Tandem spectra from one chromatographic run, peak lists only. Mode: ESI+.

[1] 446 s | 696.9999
x=117.096 y=10000
x=175.137 y=9668
x=233.178 y=8892
x=291.219 y=2859
x=186.131 y=2803
x=118.099 y=2316
x=389.249 y=2140
x=176.142 y=2101
x=371.245 y=1809
x=621.411 y=1693

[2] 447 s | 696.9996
x=175.136 y=10000
x=117.096 y=7144
x=233.181 y=4136
x=389.257 y=2236
x=487.330 y=1974
x=291.214 y=1824
x=505.342 y=1804
x=371.246 y=1598
x=523.472 y=1542
x=611.887 y=1484
x=215.146 y=1428

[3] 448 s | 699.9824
x=699.979 y=10000
x=117.096 y=645
x=175.138 y=533
x=698.472 y=493
x=233.180 y=458
x=157.109 y=316
x=244.168 y=316
x=291.217 y=306
x=371.244 y=306
x=355.072 y=289
x=215.148 y=263
x=545.374 y=255
x=603.409 y=222

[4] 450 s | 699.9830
x=699.980 y=10000
x=698.476 y=2840
x=117.095 y=1030
x=175.136 y=629
x=81.035 y=579
x=447.296 y=571
x=679.462 y=446
x=355.071 y=432
x=429.288 y=432
x=215.148 y=410
x=233.177 y=410
x=157.113 y=379
x=313.203 y=339

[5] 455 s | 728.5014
x=728.499 y=10000
x=685.437 y=7573
x=686.440 y=3665
x=117.096 y=1373
x=175.138 y=960
x=687.442 y=655
x=186.129 y=592
x=233.177 y=430
x=157.104 y=358

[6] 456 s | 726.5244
x=685.435 y=10000
x=686.438 y=4500
x=117.095 y=1381
x=175.137 y=1339
x=687.439 y=942
x=186.130 y=768
x=233.178 y=703
x=551.325 y=583
x=495.262 y=565
x=686.378 y=468
x=664.457 y=465
x=176.140 y=439
x=389.252 y=421

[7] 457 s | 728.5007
x=728.499 y=10000
x=685.436 y=6548
x=686.440 y=2876
x=175.138 y=974
x=117.097 y=853
x=687.440 y=565
x=233.178 y=402
x=186.130 y=273

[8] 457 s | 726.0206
x=685.437 y=10000
x=686.439 y=6069
x=175.139 y=2036
x=117.096 y=1874
x=551.326 y=1119
x=607.389 y=993
x=552.331 y=743
x=495.263 y=693
x=664.457 y=614
x=663.443 y=525
x=608.394 y=499
x=233.177 y=449

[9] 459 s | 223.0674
x=209.014 y=10000
x=207.037 y=3879
x=191.003 y=3821
x=210.017 y=1008
x=169.041 y=997

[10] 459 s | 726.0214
x=685.437 y=10000
x=686.441 y=5654
x=117.096 y=1273
x=607.390 y=1248
x=551.327 y=1238
x=687.442 y=1155
x=495.267 y=854
x=664.462 y=759
x=552.329 y=737
x=608.395 y=688
x=175.135 y=592
x=663.449 y=519

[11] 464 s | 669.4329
x=669.435 y=10000
x=87.050 y=2168
x=203.130 y=979
x=497.273 y=947
x=498.276 y=801
x=440.257 y=786
x=646.425 y=667
x=341.194 y=554
x=609.400 y=549
x=646.933 y=522
x=667.446 y=425
x=496.268 y=420
x=117.095 y=409

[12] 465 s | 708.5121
x=607.394 y=10000
x=551.330 y=9204
x=663.456 y=8945
x=495.267 y=7734
x=664.457 y=4641
x=608.398 y=4128
x=552.333 y=2893
x=496.275 y=2539
x=439.204 y=1335
x=706.489 y=1320
x=665.459 y=1102
x=706.826 y=977
x=553.340 y=815
x=706.154 y=787
x=497.277 y=617
x=664.398 y=517
x=609.406 y=508

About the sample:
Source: Staphylococcus aureus
MS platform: maXis
Preparation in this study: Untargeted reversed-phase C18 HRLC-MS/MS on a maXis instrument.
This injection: method: RP-C18 untargeted LC-MS/MS, maXis; medium: RPMI
Dataset: UCSD U01 iARM Set01 COM01 RPMI Metabolomics Untargeted RP-C18
